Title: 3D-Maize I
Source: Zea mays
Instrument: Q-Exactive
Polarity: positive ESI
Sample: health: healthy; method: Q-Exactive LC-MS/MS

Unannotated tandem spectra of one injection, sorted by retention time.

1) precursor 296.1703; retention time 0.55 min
over 50%: m/z 101.061 234.117
15 to 50%: m/z 85.030 86.098 88.077 119.072 127.041 136.040 152.059 166.075 177.058 235.116 296.172
up to 15%: m/z 97.030 109.030 134.062 136.064 136.078 145.052 234.079 279.103 280.087

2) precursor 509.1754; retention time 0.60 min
over 50%: m/z 120.081 166.086
15 to 50%: m/z 164.034
up to 15%: m/z 121.084 167.090 182.045 354.103 493.281

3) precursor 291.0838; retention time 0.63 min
over 50%: m/z 84.081
15 to 50%: m/z 128.071 204.102
up to 15%: m/z 107.051 147.046 275.175

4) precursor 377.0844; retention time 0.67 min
over 50%: m/z 377.084
15 to 50%: m/z 309.086
up to 15%: m/z 84.081 85.030 97.030 98.977 144.104 152.071 158.997 170.081 173.015 177.007 191.025 219.018 237.028 291.075 310.090 311.160 312.169 333.093 341.175 351.103

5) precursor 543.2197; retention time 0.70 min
over 50%: m/z 188.071
15 to 50%: m/z 146.060 189.074 205.097
up to 15%: m/z 206.100

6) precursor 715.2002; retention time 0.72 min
over 50%: m/z 309.086
15 to 50%: m/z 291.075 333.086 351.096 377.080
up to 15%: m/z 158.996 173.013 177.010 191.023 219.018 237.028 292.085 309.052 310.094 352.100 375.103 378.085

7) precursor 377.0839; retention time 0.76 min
over 50%: m/z 377.084
15 to 50%: m/z 309.086
up to 15%: m/z 84.082 85.030 98.977 116.988 144.104 152.073 158.997 170.084 173.012 177.007 189.046 191.026 219.018 237.028 291.075 309.051 310.089 311.165 333.091 351.103

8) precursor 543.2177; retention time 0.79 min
over 50%: m/z 188.071
15 to 50%: m/z 146.060 189.074 205.097
up to 15%: m/z 206.100

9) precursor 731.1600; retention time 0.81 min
over 50%: m/z 307.047
15 to 50%: m/z 308.050 349.058
up to 15%: m/z 174.971 205.016 216.983 217.020 234.989 247.030 289.041 306.047 350.064 361.118 393.047

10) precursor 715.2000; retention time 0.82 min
over 50%: m/z 309.086
15 to 50%: m/z 291.075 310.089 333.086 351.096 377.079
up to 15%: m/z 158.997 164.036 173.012 177.008 191.022 219.019 237.032 309.051 334.095 352.101 375.103 378.091 393.112

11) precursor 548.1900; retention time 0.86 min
over 50%: m/z 188.071
15 to 50%: m/z 146.060 205.097
up to 15%: m/z 189.074 206.100

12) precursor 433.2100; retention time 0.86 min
over 50%: m/z 155.070
15 to 50%: m/z 173.081 217.111 433.207
up to 15%: m/z 83.051 85.030 111.045 127.041 156.074 164.036 198.023 366.087 389.188 398.021

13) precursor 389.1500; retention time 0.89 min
over 50%: m/z 149.023
15 to 50%: m/z 164.034 194.045 305.037
up to 15%: m/z 85.030 136.041 140.072 155.072 160.991 165.040 166.052 167.034 173.084 177.057 182.048 203.000 212.055 234.994 239.000

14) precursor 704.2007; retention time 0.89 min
over 50%: m/z 164.034 182.045 361.110
15 to 50%: m/z 293.109 317.119 366.079
up to 15%: m/z 136.041 157.037 165.038 282.048 305.036 335.125 362.114 367.090

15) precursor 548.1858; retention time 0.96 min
over 50%: m/z 188.071
15 to 50%: m/z 146.060 205.097
up to 15%: m/z 189.074 206.100

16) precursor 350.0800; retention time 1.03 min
over 50%: m/z 350.085
up to 15%: m/z 81.035 85.025 85.030 98.978 109.030 127.040 144.082 145.051 162.055 168.067 185.045 188.035 189.036 190.051

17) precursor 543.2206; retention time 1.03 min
over 50%: m/z 188.071
15 to 50%: m/z 146.060 205.097
up to 15%: m/z 189.074 206.100

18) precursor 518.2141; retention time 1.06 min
over 50%: m/z 188.071
15 to 50%: m/z 146.060 205.097
up to 15%: m/z 144.081 189.074 206.100

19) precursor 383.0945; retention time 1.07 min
over 50%: m/z 213.027 257.100 297.092
15 to 50%: m/z 85.030 104.993 127.041 185.042 221.046 339.109 356.102
up to 15%: m/z 97.029 105.019 134.062 158.979 185.120 194.979 209.031 237.027 297.048 354.108 355.112 370.087

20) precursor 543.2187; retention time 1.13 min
over 50%: m/z 188.071
15 to 50%: m/z 146.060 189.074 205.097
up to 15%: m/z 206.101

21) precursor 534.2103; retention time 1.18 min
over 50%: m/z 188.071
15 to 50%: m/z 146.060 205.097
up to 15%: m/z 110.061 144.083 168.066 189.074

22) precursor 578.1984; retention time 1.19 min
over 50%: m/z 188.071
15 to 50%: m/z 146.060 205.097
up to 15%: m/z 189.074 206.101

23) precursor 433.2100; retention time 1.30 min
over 50%: m/z 155.070
15 to 50%: m/z 173.083 217.111 433.208
up to 15%: m/z 83.051 111.044 127.077 156.074 272.117 389.187

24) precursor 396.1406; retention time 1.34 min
over 50%: m/z 180.066 217.082
15 to 50%: m/z 199.071
up to 15%: m/z 84.046 85.030 88.041 127.040 127.088 132.046 143.047 150.056 171.043 185.045 189.053 218.086 234.041 311.160 378.137

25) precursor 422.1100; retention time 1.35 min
over 50%: m/z 422.106
15 to 50%: m/z 196.064 224.055 378.115
up to 15%: m/z 85.030 144.082 174.054 181.038 183.153 188.074 197.073 211.149 218.051 225.061 227.055 238.989 310.180 336.105 337.115 341.064 354.106 379.125

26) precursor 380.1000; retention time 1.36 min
over 50%: m/z 380.095
15 to 50%: m/z 218.046
up to 15%: m/z 77.904 81.035 85.030 105.020 109.030 127.040 134.062 141.057 146.061 155.073 158.062 185.045 188.774 199.063 200.035 200.133 219.082 224.797 260.094 337.093

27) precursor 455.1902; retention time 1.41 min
over 50%: m/z 455.189
up to 15%: m/z 85.863 143.838 144.083 230.049 246.211 268.053 286.064 294.045 295.048 431.347

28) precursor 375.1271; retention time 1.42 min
over 50%: m/z 178.050 375.126
15 to 50%: m/z 196.061
up to 15%: m/z 85.029 97.030 105.019 127.041 145.052 150.057 177.057 179.053 194.045 199.094 289.095 331.144

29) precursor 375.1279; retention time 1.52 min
over 50%: m/z 178.050 375.126
15 to 50%: m/z 196.064
up to 15%: m/z 85.029 97.030 127.039 145.050 150.055 177.057 179.053 199.094 289.089

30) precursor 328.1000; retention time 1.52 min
over 50%: m/z 148.039 166.050
15 to 50%: m/z 85.030 208.060
up to 15%: m/z 97.029 120.046 149.043 167.054 168.029 168.068 282.186

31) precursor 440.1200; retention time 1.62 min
over 50%: m/z 185.042 229.032 440.116
15 to 50%: m/z 244.079 288.069 396.134
up to 15%: m/z 102.093 173.071 191.084 229.011 230.039 234.076 294.034 312.044 354.122

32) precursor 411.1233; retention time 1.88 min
over 50%: m/z 232.060
15 to 50%: m/z 85.029 203.053 204.066 250.071
up to 15%: m/z 83.050 97.030 109.030 127.039 134.061 150.055 176.073 177.058 232.039 233.064 248.057 265.076 370.082

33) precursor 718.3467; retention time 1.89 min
over 50%: m/z 493.281
15 to 50%: m/z 265.086 494.284
up to 15%: m/z 98.098 155.120 214.191 229.203 251.074 464.257 495.287

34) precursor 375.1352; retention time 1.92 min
over 50%: m/z 178.050
15 to 50%: m/z 196.060
up to 15%: m/z 85.029 127.039 150.055 166.050 177.055 179.053 194.045

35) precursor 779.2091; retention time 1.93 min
over 50%: m/z 380.095 422.106
15 to 50%: m/z 378.117 381.099 423.108
up to 15%: m/z 218.043 336.105 354.103 379.121 424.111 493.280 494.286

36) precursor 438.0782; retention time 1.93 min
over 50%: m/z 370.081
15 to 50%: m/z 124.040 139.039 171.065 371.084 438.081
up to 15%: m/z 84.082 98.976 106.030 180.068 185.043 219.022 237.032 268.053 268.085 276.035 352.078 388.099 421.154

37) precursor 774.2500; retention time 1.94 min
over 50%: m/z 178.050
15 to 50%: m/z 196.060 422.105
up to 15%: m/z 85.030 127.039 150.055 166.050 177.055 179.053 194.045 194.084 197.064 208.060 375.126 378.117 400.125 423.110 493.281

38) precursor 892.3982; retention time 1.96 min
over 50%: m/z 493.281
15 to 50%: m/z 494.284
up to 15%: m/z 98.097 155.118 229.202 251.070 265.086 493.213 495.286

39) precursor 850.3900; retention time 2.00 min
over 50%: m/z 493.281
15 to 50%: m/z 494.284
up to 15%: m/z 98.097 155.118 214.192 229.202 251.070 265.086 464.255 493.213

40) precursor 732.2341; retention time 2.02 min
over 50%: m/z 178.050
15 to 50%: m/z 196.060 380.095
up to 15%: m/z 150.055 166.052 179.053 194.045 197.064 212.055 375.126 381.099 493.281

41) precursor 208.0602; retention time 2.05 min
over 50%: m/z 178.050 180.066 208.064
15 to 50%: m/z 131.086 137.047 149.062 149.096 163.026 165.042 175.039 183.053 193.037
up to 15%: m/z 91.055 119.049 121.065 145.101 147.046 150.055 166.050 168.029 181.071 191.107

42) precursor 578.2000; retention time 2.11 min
over 50%: m/z 203.081
15 to 50%: m/z 157.076 342.145
up to 15%: m/z 130.065 140.071 150.057 177.055 196.063 204.085 214.071 325.118 343.149

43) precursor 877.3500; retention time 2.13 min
over 50%: m/z 493.281
15 to 50%: m/z 494.284
up to 15%: m/z 98.097 155.118 229.202 251.071 265.086 464.256 495.288

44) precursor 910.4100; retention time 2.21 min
over 50%: m/z 493.281
15 to 50%: m/z 265.086 494.284
up to 15%: m/z 155.118 229.202 251.070 464.253

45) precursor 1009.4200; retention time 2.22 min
over 50%: m/z 493.281
15 to 50%: m/z 494.284
up to 15%: m/z 155.120 229.202 251.070 265.086 464.255 515.263 516.265

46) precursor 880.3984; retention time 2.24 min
over 50%: m/z 493.281
15 to 50%: m/z 265.086 494.284
up to 15%: m/z 98.097 155.118 229.202 251.070 464.255 495.287

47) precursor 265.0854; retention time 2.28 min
over 50%: m/z 196.061
15 to 50%: m/z 84.960 91.055 119.051 120.057 120.083 166.052 224.055 247.137
up to 15%: m/z 107.087 119.087 133.103 137.049 161.098 173.062 175.114 177.057 197.066 203.109 205.090 248.134 265.089

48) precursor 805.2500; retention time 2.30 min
over 50%: m/z 166.050 196.060
15 to 50%: m/z 194.045 224.055
up to 15%: m/z 153.055 167.053 181.037 195.050 197.064 225.062 226.071

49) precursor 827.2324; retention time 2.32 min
over 50%: m/z 409.098
15 to 50%: m/z 157.047 169.047 185.042 231.047 246.037 379.088 410.103 440.116
up to 15%: m/z 95.011 96.019 97.027 113.021 125.021 127.037 128.045 141.052 158.055 186.050 230.043 260.057 380.092

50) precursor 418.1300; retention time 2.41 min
over 50%: m/z 196.061
15 to 50%: m/z 181.037
up to 15%: m/z 137.047 153.055 197.064 224.055 225.063

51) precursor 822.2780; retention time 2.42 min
over 50%: m/z 196.060
15 to 50%: m/z 166.050 224.055 256.081
up to 15%: m/z 137.047 153.055 181.037 194.045 197.064 225.062 226.071 437.141

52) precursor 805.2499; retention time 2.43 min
over 50%: m/z 166.050 196.060
15 to 50%: m/z 194.045 224.055
up to 15%: m/z 123.044 137.047 153.055 167.053 181.037 195.050 197.064 225.062 226.071 256.081

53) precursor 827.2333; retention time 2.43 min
over 50%: m/z 409.098
15 to 50%: m/z 157.047 169.047 185.042 231.047 246.037 379.087 410.103 440.116
up to 15%: m/z 95.011 96.019 97.026 113.021 125.021 127.037 128.045 141.052 158.055 186.050 230.042 260.053 380.091

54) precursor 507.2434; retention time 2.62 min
over 50%: m/z 345.188 507.241
15 to 50%: m/z 152.071 177.055 273.172 435.220
up to 15%: m/z 81.071 85.030 109.030 124.041 127.041 137.061 145.030 161.061 163.041 191.072 209.083 328.088 346.193 436.231 462.251 463.252

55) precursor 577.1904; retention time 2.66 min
over 50%: m/z 577.189
up to 15%: m/z 85.029 86.098 97.030 150.057 163.039 167.072 168.067 169.049 177.057 181.089 191.073 205.047 207.067 247.061 250.081 251.092 271.062 347.078 349.089 350.092 575.178

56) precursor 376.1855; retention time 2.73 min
over 50%: m/z 197.128
15 to 50%: m/z 332.113 376.185
up to 15%: m/z 141.102 169.134 198.132 237.148 360.107

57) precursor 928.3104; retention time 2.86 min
over 50%: m/z 928.312
up to 15%: m/z 79.055 127.040 135.043 145.029 162.056 177.056 181.051 201.103 207.067 248.996 249.936 251.012 269.023 273.124 305.057 317.060 333.056 345.051 418.461 419.197 542.496

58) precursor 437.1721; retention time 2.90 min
over 50%: m/z 378.097 420.144
15 to 50%: m/z 379.100 421.148 437.171
up to 15%: m/z 133.099 147.042 161.133 204.102 292.201 349.070 366.098 367.080 422.149

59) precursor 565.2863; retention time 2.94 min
over 50%: m/z 177.055 403.230 565.283
15 to 50%: m/z 145.030 163.039 207.068 317.066 331.209 480.185 493.262 522.195
up to 15%: m/z 127.040 147.046 178.061 181.052 318.073 318.135 404.241 494.275 523.207

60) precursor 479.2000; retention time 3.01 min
over 50%: m/z 121.029 181.049 317.102
15 to 50%: m/z 177.054 209.081 299.091 318.105 435.198
up to 15%: m/z 121.066 122.033 127.041 147.046 149.062 153.093 181.089 182.053 204.105 231.139 289.058 334.218 393.188 436.203

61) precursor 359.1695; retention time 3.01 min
over 50%: m/z 287.146 359.168
15 to 50%: m/z 111.081
up to 15%: m/z 81.071 93.071 95.087 215.129 288.150

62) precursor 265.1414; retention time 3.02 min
over 50%: m/z 95.086 107.086 119.086 133.101 145.101 148.112 151.112 159.117 201.091 201.130 203.143 205.122 219.141 229.123 247.132
15 to 50%: m/z 105.071 123.081 147.117 173.135 175.112 221.154 249.153

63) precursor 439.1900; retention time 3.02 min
over 50%: m/z 133.101 147.046 177.055 191.143
15 to 50%: m/z 85.030 107.087 137.098 145.030 204.102 265.155 292.207 293.191
up to 15%: m/z 81.071 109.030 121.103 127.040 134.106 135.082 149.134 173.135 205.108 294.193
